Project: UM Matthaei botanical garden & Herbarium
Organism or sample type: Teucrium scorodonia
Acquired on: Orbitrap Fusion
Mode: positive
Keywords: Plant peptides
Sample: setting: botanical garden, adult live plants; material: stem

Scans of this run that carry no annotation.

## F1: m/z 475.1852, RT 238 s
strong (>30%): 429.1790 447.1887
medium (5-30%): 475.1826 293.0902 327.1476 335.0969 335.1359 411.1700 237.0275
weak (<5%): 275.0801

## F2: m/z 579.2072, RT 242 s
strong (>30%): 167.0702 579.2124 387.1433 417.1534
medium (5-30%): 233.0803 235.0951 181.0497 173.0597 205.0853
weak (<5%): 561.1573

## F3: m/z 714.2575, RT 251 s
strong (>30%): 714.2569
medium (5-30%): 335.1224 335.1575 181.9942 82.9113 319.7246

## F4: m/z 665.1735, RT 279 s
strong (>30%): 475.1272
medium (5-30%): 619.1692 237.0278 219.0175 665.1745 457.1176 460.1038 493.1362 559.1481
weak (<5%): 503.1222

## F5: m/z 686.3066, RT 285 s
strong (>30%): 177.0546
medium (5-30%): 299.1641 281.1528 327.1595 339.1071 345.1701 85.0289 161.0592
weak (<5%): 249.1117 129.0546

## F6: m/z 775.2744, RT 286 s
strong (>30%): 385.1267 167.0701 181.0496 417.1533 235.0968 233.0805
medium (5-30%): 775.2757 613.2292 357.1336 387.1440

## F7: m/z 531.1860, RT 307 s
strong (>30%): 499.1593 531.1826 319.0964 351.1225
medium (5-30%): 291.1003 263.1068
weak (<5%): 321.1111 500.1690 335.2306 301.0857

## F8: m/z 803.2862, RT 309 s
strong (>30%): 422.1229 404.1124 468.1287 450.1177 432.1073 284.0914 326.1019
medium (5-30%): 440.1338 372.1070 486.1393

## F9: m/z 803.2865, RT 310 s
strong (>30%): 422.1229 404.1124 450.1182 468.1288 284.0914 432.1074 326.1022
medium (5-30%): 440.1329 486.1387 372.1071

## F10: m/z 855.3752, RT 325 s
strong (>30%): 298.1435 486.2119
medium (5-30%): 161.0595 189.0750
weak (<5%): 129.0547 111.0442 340.1546 69.0341

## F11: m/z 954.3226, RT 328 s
strong (>30%): 314.1382 177.0544
medium (5-30%): 502.2064 127.0389
weak (<5%): 129.0546 109.0287 187.0600

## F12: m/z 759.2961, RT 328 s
strong (>30%): 326.1019 372.1073 480.1283
medium (5-30%): 308.0913 498.1389 354.0966 434.1230 462.1177 470.1441 444.1068

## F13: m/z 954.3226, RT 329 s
strong (>30%): 314.1382 177.0545
medium (5-30%): 502.2068 127.0388
weak (<5%): 129.0545 85.0288 356.1494 189.0760

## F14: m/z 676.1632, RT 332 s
strong (>30%): 538.1318 375.0682
medium (5-30%): 289.2160 556.1432 676.1618 284.1281 271.2052 394.0895 520.1205 357.0569

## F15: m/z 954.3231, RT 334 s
strong (>30%): 314.1385 177.0542 502.2071
medium (5-30%): 335.2660 129.0546 356.1498 746.2218
weak (<5%): 189.0749 187.0597 335.2291

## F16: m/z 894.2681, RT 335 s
strong (>30%): 848.2637 806.2536
medium (5-30%): 558.1647 644.2004 464.1378 600.1753 686.2118 506.1476 410.1273 396.1117

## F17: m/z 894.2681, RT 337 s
strong (>30%): 848.2635 806.2525
medium (5-30%): 686.2119 558.1644 506.1489 600.1741 644.2000 464.1375 363.0598 410.1273

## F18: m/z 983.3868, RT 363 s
strong (>30%): 298.1436 161.0596 486.2119
weak (<5%): 129.0550 127.0390 187.0603 145.0494

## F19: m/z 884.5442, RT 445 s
strong (>30%): 884.5431 605.2388 545.2182
medium (5-30%): 606.2458 533.2172 547.2335 534.2264 562.2571 852.5134 607.2539

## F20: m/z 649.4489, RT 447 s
strong (>30%): 223.1299 177.0882 253.1404 207.0987 193.1194
medium (5-30%): 299.1823 269.1719
weak (<5%): 131.1068 369.2233 59.0499

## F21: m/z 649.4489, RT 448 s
strong (>30%): 223.1300 177.0882 253.1404 207.0987 193.1195
medium (5-30%): 299.1824 269.1719
weak (<5%): 369.2241 131.1066 283.1508

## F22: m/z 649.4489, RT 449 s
strong (>30%): 223.1300 177.0882 253.1405 207.0987 193.1195
medium (5-30%): 269.1715 299.1821 369.2249
weak (<5%): 283.1507 131.1068

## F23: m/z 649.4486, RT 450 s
strong (>30%): 223.1299 177.0882 253.1404 207.0987 193.1195
medium (5-30%): 299.1821 269.1718 369.2246 131.1068
weak (<5%): 59.0499

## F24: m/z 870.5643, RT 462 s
strong (>30%): 870.5635
medium (5-30%): 592.2672 519.2385 531.2385 591.2593 520.2460 548.2778 533.2540
weak (<5%): 593.2754 838.5374

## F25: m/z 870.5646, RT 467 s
strong (>30%): 870.5640
medium (5-30%): 592.2671 531.2390 519.2388 591.2602 520.2466 548.2777
weak (<5%): 533.2543 838.5372 459.2169

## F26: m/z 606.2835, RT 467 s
strong (>30%): 606.2835
medium (5-30%): 547.2711 459.2174 519.2380 574.2571
weak (<5%): 546.2656 591.2599 505.2611 531.2388 460.2256

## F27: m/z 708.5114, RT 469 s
strong (>30%): 551.3284 495.2656 607.3909 663.4528
medium (5-30%): 439.2033

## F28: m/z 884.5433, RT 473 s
strong (>30%): 884.5432 605.2391 545.2180 606.2459
medium (5-30%): 533.2177 547.2336 534.2252 562.2574 852.5177 574.2196

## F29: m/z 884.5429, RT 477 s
strong (>30%): 884.5432 605.2390 545.2181 606.2458
medium (5-30%): 533.2178 547.2335 534.2253 852.5173 562.2571 574.2195

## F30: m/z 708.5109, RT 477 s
strong (>30%): 551.3281 495.2657 607.3908 663.4530
medium (5-30%): 439.2034

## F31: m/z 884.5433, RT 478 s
strong (>30%): 884.5433 605.2391 545.2181
medium (5-30%): 606.2459 533.2176 547.2340 534.2248 852.5173 562.2568
weak (<5%): 574.2191

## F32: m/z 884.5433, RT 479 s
strong (>30%): 884.5432 605.2390 545.2180 606.2459
medium (5-30%): 533.2178 547.2333 534.2249 852.5164 562.2572 607.2541

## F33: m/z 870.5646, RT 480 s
strong (>30%): 870.5635
medium (5-30%): 592.2670 519.2385 531.2384 591.2595 520.2460 548.2776 533.2538
weak (<5%): 593.2737 459.2177

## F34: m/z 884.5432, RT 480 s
strong (>30%): 884.5430 605.2389 545.2179
medium (5-30%): 606.2457 533.2177 547.2335 534.2250 852.5164 562.2577
weak (<5%): 607.2548

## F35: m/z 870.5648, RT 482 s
strong (>30%): 870.5635
medium (5-30%): 592.2668 531.2385 519.2385 591.2597 520.2461 548.2778 533.2537
weak (<5%): 593.2742 459.2169

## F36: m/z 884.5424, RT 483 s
strong (>30%): 884.5428 605.2390 545.2180
medium (5-30%): 606.2455 533.2180 547.2335 534.2252 852.5166 562.2571 607.2538

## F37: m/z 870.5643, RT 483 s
strong (>30%): 870.5636
medium (5-30%): 592.2670 519.2383 531.2385 591.2596 520.2464 548.2773 533.2541
weak (<5%): 838.5374 593.2749

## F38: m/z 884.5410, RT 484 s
strong (>30%): 884.5429 605.2389 545.2180
medium (5-30%): 606.2457 533.2177 547.2332 534.2242 852.5167 562.2570 607.2533

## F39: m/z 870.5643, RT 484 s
strong (>30%): 870.5637
medium (5-30%): 592.2669 531.2386 519.2385 591.2595 520.2460 548.2774 533.2539
weak (<5%): 838.5356 459.2164

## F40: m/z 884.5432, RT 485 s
strong (>30%): 884.5428 605.2388 545.2177
medium (5-30%): 606.2457 533.2173 547.2329 534.2247 562.2571 852.5164 607.2545

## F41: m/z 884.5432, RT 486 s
strong (>30%): 884.5427 605.2388 545.2178 606.2456
medium (5-30%): 533.2175 547.2333 534.2246 562.2568 852.5178 607.2542

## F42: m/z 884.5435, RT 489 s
strong (>30%): 884.5427 605.2387 545.2178 606.2457
medium (5-30%): 533.2176 547.2332 534.2252 562.2568 852.5167 607.2535

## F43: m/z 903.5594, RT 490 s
strong (>30%): 625.2628 903.5635 565.2410 607.2519 537.2488 624.2527 538.2573
medium (5-30%): 870.5666 885.5474 606.2429

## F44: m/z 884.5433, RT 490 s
strong (>30%): 884.5428 605.2390 545.2179 606.2456
medium (5-30%): 533.2177 547.2333 534.2245 852.5171 607.2539 562.2566

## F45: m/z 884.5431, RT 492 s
strong (>30%): 884.5427 605.2387 545.2179
medium (5-30%): 606.2456 533.2175 547.2339 534.2243 852.5179 607.2542 562.2574

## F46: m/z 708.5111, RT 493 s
strong (>30%): 551.3279 495.2653 607.3906 663.4530
medium (5-30%): 439.2023

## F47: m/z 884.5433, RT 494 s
strong (>30%): 884.5428 605.2389 545.2180 606.2456
medium (5-30%): 533.2178 547.2336 534.2248 852.5168 607.2534 562.2565

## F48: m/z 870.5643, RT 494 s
strong (>30%): 870.5637
medium (5-30%): 592.2670 531.2386 519.2386 591.2595 520.2461 548.2780 533.2538
weak (<5%): 593.2747 838.5370

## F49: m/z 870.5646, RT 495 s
strong (>30%): 870.5637
medium (5-30%): 592.2670 519.2385 531.2386 591.2599 520.2462 548.2780 533.2541
weak (<5%): 593.2743 459.2172

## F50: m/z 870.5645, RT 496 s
strong (>30%): 870.5636
medium (5-30%): 592.2670 519.2385 531.2388 591.2595 520.2460 548.2775 533.2546
weak (<5%): 593.2750 459.2171

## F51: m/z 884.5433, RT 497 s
strong (>30%): 884.5430 605.2391 545.2181
medium (5-30%): 606.2461 533.2175 547.2337 534.2252 852.5173 562.2561 607.2535

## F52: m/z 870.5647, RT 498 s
strong (>30%): 870.5637
medium (5-30%): 592.2672 531.2385 519.2385 591.2594 520.2463 548.2778 533.2543
weak (<5%): 593.2746 459.2178

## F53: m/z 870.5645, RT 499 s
strong (>30%): 870.5635
medium (5-30%): 592.2669 519.2385 531.2384 591.2596 520.2460 548.2780 533.2540
weak (<5%): 593.2748 838.5372

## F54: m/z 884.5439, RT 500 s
strong (>30%): 884.5432 605.2390 545.2181
medium (5-30%): 606.2458 533.2178 547.2339 534.2247 852.5181 562.2574 607.2543

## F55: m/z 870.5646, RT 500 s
strong (>30%): 870.5640
medium (5-30%): 592.2673 531.2388 519.2386 591.2598 520.2463 548.2779 533.2539
weak (<5%): 593.2748 459.2172

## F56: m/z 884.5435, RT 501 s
strong (>30%): 884.5435 605.2391 545.2181
medium (5-30%): 606.2462 533.2178 547.2338 534.2245 852.5171 562.2563 607.2551

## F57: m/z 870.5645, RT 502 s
strong (>30%): 870.5637
medium (5-30%): 592.2670 531.2386 519.2385 591.2598 520.2464 548.2778 533.2540
weak (<5%): 593.2743 459.2172

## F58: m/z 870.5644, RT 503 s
strong (>30%): 870.5635
medium (5-30%): 592.2669 519.2385 531.2386 591.2599 520.2465 548.2779 533.2547 593.2756
weak (<5%): 459.2175

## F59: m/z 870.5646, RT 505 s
strong (>30%): 870.5638
medium (5-30%): 592.2674 531.2388 519.2388 591.2598 520.2465 533.2540 548.2781 593.2748
weak (<5%): 838.5395

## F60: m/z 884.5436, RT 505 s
strong (>30%): 884.5432 605.2390 545.2181
medium (5-30%): 606.2462 533.2178 547.2334 534.2250 852.5175 562.2568 607.2545

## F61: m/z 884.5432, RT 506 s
strong (>30%): 884.5432 605.2390 545.2181
medium (5-30%): 606.2463 533.2177 547.2337 534.2256 852.5170 562.2572
weak (<5%): 607.2547

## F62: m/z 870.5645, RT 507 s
strong (>30%): 870.5639
medium (5-30%): 592.2674 519.2385 531.2385 591.2603 520.2471 533.2545 593.2752 548.2787
weak (<5%): 838.5377

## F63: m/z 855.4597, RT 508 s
strong (>30%): 577.2351 855.4588 599.2194 282.9795
medium (5-30%): 595.2457 300.9900 313.2732 335.2578 317.1783 617.2299

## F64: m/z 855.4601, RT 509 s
strong (>30%): 855.4589 577.2345 599.2198 282.9792
medium (5-30%): 313.2725 595.2455 317.1789 300.9897 335.2593 264.9695

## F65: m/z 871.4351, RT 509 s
strong (>30%): 593.2772 533.2548 333.1508 611.2178 592.2681 313.2734
medium (5-30%): 615.1917 372.9881 633.2027 335.2574

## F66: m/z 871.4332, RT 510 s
strong (>30%): 333.1509 313.2734 593.2780 372.9886 611.2186 335.2578 533.2554
medium (5-30%): 633.2033 615.1906 354.9782

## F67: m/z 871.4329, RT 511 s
strong (>30%): 333.1508 313.2736 611.2197 372.9878 335.2576 593.2781
medium (5-30%): 633.2023 615.1909 354.9767 533.2542

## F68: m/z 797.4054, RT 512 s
strong (>30%): 333.1508
medium (5-30%): 469.1432 282.9668 463.1539 226.9394 571.4695 389.1779
weak (<5%): 267.9679 757.8707 56.0205

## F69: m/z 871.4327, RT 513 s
strong (>30%): 333.1505 313.2739 372.9886 611.2171 335.2585
medium (5-30%): 615.1920 633.1959 298.9520 354.9767 593.2819

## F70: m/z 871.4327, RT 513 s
strong (>30%): 333.1507 313.2734 372.9881 611.2181 335.2579
medium (5-30%): 633.2020 298.9518 615.1895 407.1864 354.9785

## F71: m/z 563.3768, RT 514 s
strong (>30%): 207.0986 177.0882 253.1406 223.1301
medium (5-30%): 283.1514 329.1923 193.1193 369.2220 253.1159
weak (<5%): 299.1837

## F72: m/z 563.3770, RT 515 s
strong (>30%): 207.0988 177.0883 253.1406 223.1296
medium (5-30%): 283.1516 329.1919 193.1197
weak (<5%): 299.1831 193.0583 316.8770
